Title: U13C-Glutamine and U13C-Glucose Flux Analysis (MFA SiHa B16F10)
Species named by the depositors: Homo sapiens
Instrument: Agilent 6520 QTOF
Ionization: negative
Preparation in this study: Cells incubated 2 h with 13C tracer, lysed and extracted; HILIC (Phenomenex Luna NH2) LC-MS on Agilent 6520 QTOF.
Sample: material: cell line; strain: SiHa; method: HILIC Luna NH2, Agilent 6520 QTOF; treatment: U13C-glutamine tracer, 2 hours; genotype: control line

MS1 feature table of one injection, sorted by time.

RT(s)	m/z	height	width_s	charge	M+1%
1339	152.931	1.1e3	7	-	-
1339	320.886	1.1e3	22	-	-
1339	447.275	1.0e3	65	-	-
1340	551.811	1.3e3	30	-	-
1340	168.963	1.3e3	62	-	-
1340	376.853	1.1e3	46	-	-
1341	374.855	2.6e3	94	-	-
1341	597.818	1.1e3	13	-	-
1342	614.708	1.8e3	27	-	-
1342	416.269	1.2e3	76	-	-
1343	275.108	1.5e3	7	-	-
1343	459.830	1.1e3	55	-	-
1344	413.857	3.0e3	5	-	-
1344	492.799	1.3e3	90	-	-
1345	312.982	1.6e3	21	-	-
1345	356.847	1.4e3	67	-	-
1346	1103.391	1.4e3	33	1	70
1347	615.207	1.3e3	24	-	-
1347	452.822	1.2e3	29	1	40
1347	621.697	1.2e3	23	-	-
1350	137.936	2.6e3	120	-	-
1350	615.215	1.2e3	20	-	-
1350	275.105	1.2e3	24	-	-
1353	431.834	1.7e3	75	-	-
1353	550.766	1.5e3	112	-	-
1353	332.879	1.2e3	14	-	-
1353	340.897	1.1e3	32	-	-
1354	614.778	1.2e3	29	-	-
1357	348.858	2.0e3	44	-	-
1357	312.987	1.7e3	26	-	-
1357	356.998	1.2e3	10	-	-
1357	623.821	1.0e3	38	-	-
1358	248.868	1.7e3	23	-	-
1358	551.814	1.4e3	8	-	-
1358	344.088	1.1e3	15	-	-
1359	596.812	2.2e3	30	-	-
1359	344.092	1.2e3	17	-	-
1360	595.801	1.4e3	8	-	-
1361	271.880	1.7e3	37	-	-
1361	438.882	1.1e3	9	-	-
1362	311.095	1.1e3	10	-	-
1364	623.818	1.1e3	6	-	-
1365	308.838	1.6e3	35	-	-
1365	276.932	1.3e3	10	-	-
1365	375.854	1.1e3	35	-	-
1366	561.815	1.1e3	26	-	-
1366	475.296	1.0e3	6	-	-
1368	350.859	2.5e3	33	-	-
1368	374.855	2.0e3	13	-	-
1369	623.824	1.2e3	13	-	-
1370	314.882	1.5e3	8	-	-
1370	356.850	1.3e3	10	-	-
1370	285.098	1.3e3	20	-	-
1370	428.837	1.2e3	54	-	-
1371	141.018	1.2e3	10	-	-
1371	598.820	1.0e3	42	-	-
1372	198.952	1.0e3	8	-	-
1374	362.897	1.1e3	57	-	-
1374	193.904	1.0e3	44	-	-
1375	413.857	3.7e3	14	-	-
1375	374.857	2.1e3	4	-	-
1375	193.054	1.6e3	62	-	-
1375	358.879	1.5e3	46	-	-
1375	672.753	1.1e3	65	-	-
1375	538.801	1.1e3	12	-	-
1375	230.860	1.1e3	36	-	-
1375	312.836	1.0e3	13	-	-
1376	312.983	1.6e3	11	-	-
1377	491.801	1.4e3	75	-	-
1377	285.096	1.3e3	26	-	-
1378	275.106	1.3e3	72	-	-
1378	350.909	1.1e3	8	-	-
1378	390.816	1.1e3	6	-	-
1379	311.093	1.4e3	39	-	-
1379	838.743	1.0e3	48	-	-
1380	408.824	1.9e3	45	-	-
1380	249.018	1.0e3	33	-	-
1381	1001.919	1.4e3	27	-	-
1382	422.862	1.0e3	61	-	-
1384	597.822	1.5e3	26	-	-
1384	120.037	1.1e3	34	-	-
1384	362.896	1.0e3	15	-	-
1385	372.866	2.9e3	119	-	-
1385	551.818	1.2e3	14	-	-
1385	192.069	1.0e3	55	-	-
1386	582.810	1.0e3	14	-	-
1388	308.837	1.5e3	36	-	-
1388	838.744	1.5e3	39	-	-
1388	295.886	1.3e3	11	-	-
1389	616.730	1.2e3	18	-	-
1390	314.882	1.7e3	9	-	-
1390	443.866	1.0e3	18	-	-
1391	270.930	2.5e3	9	-	-
1391	624.818	1.1e3	28	-	-
1392	501.839	3.6e3	278	-	-
1392	271.881	1.7e3	77	-	-
1392	344.090	1.1e3	40	-	-
1392	538.804	1.0e3	74	-	-
1393	233.043	1.4e3	9	-	-
1393	433.295	1.2e3	15	-	-
1394	350.859	2.1e3	25	-	-
1395	374.854	2.3e3	46	1	32
1395	286.914	1.3e3	12	-	-
1395	390.814	1.1e3	14	-	-
1395	368.805	1.0e3	65	-	-
1396	330.848	2.7e3	179	-	-
1396	559.809	1.4e3	185	-	-
1397	254.904	2.2e3	51	-	-
1397	319.887	1.8e3	160	-	-
1397	94.981	1.5e3	64	-	-
1397	452.825	1.4e3	48	1	45
1397	332.871	1.4e3	14	-	-
1398	176.928	2.4e3	17	-	-
1398	705.992	1.8e3	28	-	-
1398	175.956	1.4e3	182	-	-
1398	176.976	1.2e3	22	-	-
1398	674.793	1.1e3	43	-	-
1398	255.233	1.1e3	103	-	-
1399	581.813	1.5e3	66	-	-
1400	376.854	1.6e3	31	-	-
1400	332.877	1.3e3	12	-	-
1400	701.798	1.3e3	46	-	-
1400	562.827	1.0e3	27	-	-
1401	211.915	1.4e3	25	-	-
1401	581.817	1.3e3	12	-	-
1401	417.871	1.1e3	30	-	-
1403	544.845	1.6e3	257	-	-
1404	254.960	1.3e3	13	-	-
1405	491.804	1.4e3	29	-	-
1405	350.912	1.1e3	13	-	-
1406	195.907	1.7e3	10	-	-
1407	622.822	2.6e3	249	-	-
1407	320.885	1.5e3	48	-	-
1407	521.846	1.4e3	189	-	-
1407	390.814	1.2e3	10	-	-
1407	350.907	1.2e3	23	-	-
1407	356.847	1.1e3	105	-	-
1408	442.870	3.3e3	282	-	-
1408	516.848	1.3e3	10	-	-
1408	196.991	1.0e3	31	-	-
1409	176.895	2.5e3	12	-	-
1409	176.928	2.3e3	12	-	-
1409	379.908	2.2e3	201	-	-
1409	150.941	1.4e3	38	-	-
1409	362.897	1.2e3	31	-	-
1409	235.922	1.0e3	36	-	-
1410	700.797	2.4e3	253	-	-
1410	492.803	1.0e3	11	-	-
1410	598.820	1.0e3	11	-	-
1411	734.769	2.0e3	120	-	-
1411	408.831	1.4e3	17	-	-
1411	698.763	1.0e3	31	-	-
1412	275.881	2.2e3	165	-	-
1412	538.804	1.2e3	209	-	-
1413	595.800	1.8e3	24	-	-
1413	276.928	1.5e3	54	-	-
1415	623.822	1.4e3	222	-	-
1415	392.851	1.1e3	14	-	-
1416	630.787	1.1e3	6	-	-
1416	285.098	1.1e3	21	-	-
1416	561.822	1.0e3	11	-	-
1416	382.904	1.0e3	114	-	-
1417	276.880	2.0e3	44	-	-
1417	264.008	1.1e3	12	-	-
1417	211.912	1.0e3	10	-	-
1418	195.910	1.9e3	24	-	-
1418	438.883	1.2e3	87	-	-
1419	699.794	1.6e3	159	-	-
1419	691.974	1.5e3	6	-	-
1419	141.016	1.2e3	32	-	-
1420	543.848	1.1e3	109	-	-
1421	408.826	1.7e3	30	-	-
1421	252.923	1.1e3	7	-	-
1422	640.781	2.0e3	260	-	-
1422	356.994	1.7e3	129	-	-
1422	516.816	1.5e3	12	-	-
1422	311.091	1.2e3	46	-	-
1422	196.992	1.0e3	98	-	-
1423	562.830	1.1e3	7	-	-
1424	598.820	1.3e3	20	-	-
1424	272.090	1.3e3	7	-	-
1424	659.791	1.0e3	85	-	-
1425	400.861	2.0e3	261	-	-
1425	312.984	1.6e3	51	-	-
1425	332.876	1.5e3	11	-	-
1425	561.814	1.4e3	22	-	-
1425	285.092	1.0e3	4	-	-
1425	443.870	1.0e3	35	-	-
1426	285.047	1.8e3	235	-	-
1426	233.045	1.4e3	9	-	-
1426	177.038	1.3e3	66	-	-
1426	376.854	1.1e3	28	3	52
1427	260.919	2.9e3	303	-	-
1427	582.808	1.1e3	27	-	-
1428	350.860	1.9e3	54	-	-
1428	198.954	1.5e3	99	-	-
1428	597.813	1.3e3	10	-	-
1428	698.763	1.1e3	32	-	-
1429	320.884	1.0e3	10	-	-
1430	621.824	2.2e3	177	-	-
1430	308.839	1.2e3	21	-	-
1430	603.814	1.0e3	78	-	-
1431	193.054	1.4e3	75	-	-
1431	604.813	1.3e3	103	-	-
1431	176.975	1.1e3	6	-	-
1431	417.868	1.0e3	6	-	-
1432	348.858	1.9e3	119	-	-
1432	195.032	1.5e3	94	-	-
1432	320.888	1.2e3	18	-	-
1432	392.847	1.0e3	9	-	-
1434	452.825	1.7e3	58	-	-
1434	276.927	1.3e3	19	-	-
1434	312.835	1.0e3	8	-	-
1436	432.832	1.7e3	112	-	-
1436	983.000	1.5e3	100	-	-
1436	672.756	1.2e3	23	-	-
1436	726.789	1.1e3	13	-	-
1437	211.915	1.0e3	21	-	-
1438	381.904	1.4e3	98	-	-
1439	681.792	2.0e3	254	-	-
1439	434.971	1.5e3	273	1	34
1440	212.916	1.7e3	8	-	-
1440	254.959	1.4e3	7	-	-
1441	150.940	1.5e3	52	-	-
1442	804.768	1.2e3	72	-	-
1442	264.008	1.1e3	14	-	-
1443	581.818	1.8e3	11	-	-
1443	312.837	1.2e3	9	-	-
1444	595.802	2.1e3	27	-	-
1444	683.789	2.0e3	255	-	-
1444	759.769	1.9e3	243	-	-
1444	198.956	1.6e3	38	-	-
1444	701.797	1.5e3	145	-	-
1445	330.897	1.9e3	62	-	-
1445	551.814	1.6e3	56	-	-
1445	94.981	1.4e3	53	-	-
1445	624.820	1.3e3	93	-	-
1445	562.837	1.1e3	6	-	-
1446	276.880	1.9e3	32	-	-
1446	597.820	1.6e3	101	-	-
1446	390.814	1.2e3	13	-	-
1447	272.088	1.1e3	28	-	-
1448	761.767	1.7e3	253	-	-
1448	332.883	1.4e3	7	-	-
1448	674.792	1.2e3	12	-	-
1449	381.906	1.2e3	70	-	-
1450	355.852	1.1e3	24	-	-
1451	422.861	1.4e3	75	-	-
1451	192.069	1.2e3	48	-	-
1452	595.792	2.0e3	12	-	-
1452	264.005	1.0e3	9	-	-
1453	176.979	1.3e3	26	-	-
1453	350.909	1.1e3	11	-	-
1453	376.854	1.1e3	25	-	-
1454	637.785	2.4e3	265	-	-
1454	320.884	1.3e3	23	-	-
1454	598.820	1.2e3	39	-	-
1454	392.848	1.1e3	23	-	-
1454	345.015	1.0e3	112	-	-
1455	492.800	1.4e3	95	-	-
1455	561.818	1.3e3	36	-	-
1455	434.967	1.1e3	11	-	-
1455	255.232	1.0e3	45	-	-
1456	254.955	1.4e3	52	-	-
1456	641.781	1.0e3	101	-	-
1457	332.877	1.6e3	8	-	-
1457	864.739	1.5e3	236	-	-
1457	593.778	1.5e3	58	-	-
1457	684.787	1.4e3	238	-	-
1457	408.827	1.2e3	4	-	-
1458	314.882	2.1e3	32	-	-
1458	1001.918	1.6e3	96	-	-
1458	273.881	1.2e3	13	-	-
1459	604.813	1.1e3	143	-	-
1459	726.788	1.0e3	38	-	-
1461	459.829	1.6e3	91	1	44
1461	150.940	1.3e3	112	-	-
1462	174.059	1.8e3	60	-	-
1462	308.077	1.3e3	49	-	-
1462	208.935	1.2e3	22	-	-
1462	956.974	1.1e3	69	-	-
1462	390.813	1.1e3	11	-	-
1462	390.862	1.1e3	18	-	-
1462	285.096	1.1e3	21	-	-
1463	233.043	1.5e3	12	-	-
1463	452.818	1.4e3	7	-	-
1463	664.779	1.1e3	206	-	-
1464	195.905	1.7e3	11	-	-
1465	176.979	1.1e3	8	-	-
1466	674.792	1.1e3	34	-	-
1467	320.886	1.6e3	121	-	-
1468	373.863	1.4e3	253	-	-
1468	208.071	1.1e3	72	-	-
1469	314.882	1.8e3	10	-	-
1469	882.746	1.0e3	30	-	-
1471	374.853	2.4e3	119	-	-
1471	593.782	1.3e3	17	-	-
1471	264.007	1.2e3	49	-	-
1473	340.895	1.6e3	210	-	-
1474	116.927	1.6e3	15	-	-
1474	392.850	1.3e3	57	-	-
1475	452.820	1.4e3	18	-	-
1475	562.831	1.3e3	12	-	-
1476	295.889	1.8e3	101	-	-
1476	582.812	1.2e3	84	-	-
1477	596.816	3.4e3	159	-	-
1477	942.717	1.1e3	134	-	-
1477	417.870	1.0e3	46	-	-
1478	276.879	2.3e3	43	-	-
1478	177.037	1.1e3	7	-	-
1480	492.803	1.4e3	12	-	-
1481	116.929	1.8e3	24	-	-
1481	716.756	1.3e3	15	-	-
1481	198.952	1.2e3	18	-	-
1481	512.793	1.0e3	24	-	-
1482	174.059	1.6e3	13	-	-
1482	319.890	1.5e3	7	-	-
1482	276.923	1.3e3	6	-	-
1483	595.798	2.1e3	27	-	-
1483	438.888	1.1e3	13	-	-
1483	296.883	1.0e3	15	-	-
1485	177.039	1.6e3	29	-	-
1485	150.942	1.0e3	8	-	-
1487	195.906	1.4e3	12	-	-
1487	561.814	1.2e3	15	-	-
1487	271.880	1.1e3	70	-	-
1488	551.809	1.3e3	7	-	-
1488	492.796	1.2e3	22	-	-
1488	192.070	1.1e3	49	-	-
1488	345.012	1.0e3	17	-	-
1489	275.881	2.3e3	104	-	-
1490	176.928	2.3e3	49	-	-
1490	120.038	1.1e3	65	-	-
1491	273.884	1.3e3	18	-	-
1492	285.046	1.8e3	17	-	-
1492	581.813	1.6e3	205	-	-
1492	212.915	1.6e3	17	-	-
1492	598.823	1.1e3	11	-	-
1492	778.773	1.0e3	249	-	-
1495	682.790	3.3e3	249	-	-
1496	350.860	1.8e3	16	-	-
1496	516.814	1.7e3	19	-	-
1496	332.880	1.6e3	34	-	-
1496	491.801	1.5e3	81	-	-
1496	270.931	1.5e3	12	-	-
1496	313.899	1.1e3	60	-	-
1497	168.963	1.7e3	142	-	-
1497	176.977	1.4e3	17	-	-
1497	804.769	1.1e3	70	-	-
1498	760.767	3.0e3	246	-	-
1498	195.911	1.6e3	10	-	-
1499	657.792	3.0e3	258	-	-
1499	348.857	1.8e3	30	-	-
1499	233.060	1.5e3	6	-	-
1499	654.756	1.0e3	19	-	-
1500	339.897	3.2e3	273	-	-
1500	285.098	1.2e3	31	-	-
1501	307.081	1.9e3	24	-	-
1501	212.913	1.8e3	101	-	-
1501	356.849	1.1e3	23	-	-
1502	698.759	1.2e3	58	-	-
1502	195.031	1.1e3	15	-	-
1502	308.077	1.1e3	50	-	-
1502	208.934	1.0e3	57	-	-
1503	254.958	1.5e3	7	-	-
1503	276.928	1.2e3	24	-	-
1503	312.836	1.0e3	21	-	-
1504	330.997	1.2e3	75	-	-
1505	408.825	1.6e3	35	-	-
1505	195.904	1.5e3	11	-	-
1505	390.813	1.1e3	22	-	-
1505	598.816	1.1e3	30	-	-
1506	551.815	1.6e3	58	-	-
1507	319.888	1.6e3	44	-	-
1507	614.783	1.4e3	121	1	51
1508	270.930	1.6e3	17	-	-
1508	198.955	1.3e3	11	-	-
1509	253.020	2.1e3	186	-	-
1510	285.093	1.0e3	9	-	-
1511	138.936	2.9e3	343	-	-
1512	674.790	1.3e3	32	-	-
1513	733.768	1.3e3	220	-	-
1514	276.881	2.1e3	15	-	-
1514	195.907	1.5e3	10	-	-
1514	195.035	1.2e3	15	-	-
1514	233.060	1.2e3	7	-	-
1515	348.861	1.5e3	47	-	-
1516	742.757	1.3e3	251	-	-
1516	254.957	1.3e3	9	-	-
1517	561.810	1.3e3	21	-	-
1517	275.106	1.2e3	94	-	-
1517	983.013	1.2e3	12	-	-
1517	390.964	9.9e2	33	-	-
1518	340.897	1.4e3	7	-	-
1518	390.813	1.4e3	25	-	-
1518	708.775	1.1e3	134	-	-
1519	176.045	2.6e3	148	-	-
1519	512.793	1.0e3	14	-	-
1520	285.095	1.0e3	13	-	-
1522	595.793	2.3e3	38	-	-
